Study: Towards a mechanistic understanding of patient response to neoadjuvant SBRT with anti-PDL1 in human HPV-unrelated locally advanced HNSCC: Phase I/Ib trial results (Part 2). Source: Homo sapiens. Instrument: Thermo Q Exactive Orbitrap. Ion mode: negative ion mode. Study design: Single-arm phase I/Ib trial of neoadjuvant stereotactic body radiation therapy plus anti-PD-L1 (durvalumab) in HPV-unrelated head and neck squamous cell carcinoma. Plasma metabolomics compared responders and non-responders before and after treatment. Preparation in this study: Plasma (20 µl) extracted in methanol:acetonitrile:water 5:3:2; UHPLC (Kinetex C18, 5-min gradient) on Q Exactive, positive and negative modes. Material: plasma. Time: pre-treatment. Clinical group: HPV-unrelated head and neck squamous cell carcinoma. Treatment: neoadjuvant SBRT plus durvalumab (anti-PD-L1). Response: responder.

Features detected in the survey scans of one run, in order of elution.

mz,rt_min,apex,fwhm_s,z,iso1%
68.994,0.05,4.6e3,4,-,-
118.925,0.06,3.0e4,3,-,-
180.972,0.06,4.4e3,2,-,-
199.921,0.07,5.8e3,3,-,-
142.995,0.07,4.7e3,5,-,-
162.055,0.07,4.1e3,3,-,-
171.076,0.08,5.0e3,6,-,-
125.023,0.10,4.8e3,4,-,-
118.925,0.11,3.0e4,9,-,-
270.974,0.11,5.1e3,4,-,-
75.027,0.11,4.7e3,6,-,-
318.929,0.13,7.7e3,3,-,-
261.942,0.13,7.6e3,8,-,-
180.939,0.13,7.4e3,2,-,-
155.960,0.13,6.6e3,6,-,-
147.963,0.13,6.5e3,5,-,-
204.966,0.13,5.6e3,4,-,-
203.092,0.13,5.3e3,15,-,-
180.972,0.13,5.2e3,12,-,-
164.926,0.14,4.9e4,27,-,-
136.931,0.14,2.6e4,28,-,-
242.943,0.14,2.3e4,6,-,-
189.974,0.14,2.0e4,4,-,-
178.948,0.14,1.9e4,4,-,-
166.923,0.14,1.7e4,4,-,-
178.942,0.14,1.6e4,7,-,-
256.959,0.14,1.5e4,7,-,-
192.964,0.14,9.9e3,7,-,-
246.886,0.14,9.5e3,4,-,-
304.914,0.14,7.6e3,2,-,-
190.975,0.14,6.7e3,3,-,-
101.974,0.14,6.6e3,28,-,-
147.055,0.14,5.8e3,12,-,-
108.936,0.14,5.7e3,8,-,-
138.055,0.14,5.5e3,3,-,-
199.920,0.14,5.1e3,7,-,-
93.044,0.14,4.7e3,5,-,-
126.863,0.14,4.3e3,6,-,-
148.039,0.14,4.2e3,5,-,-
188.904,0.14,4.2e3,4,-,-
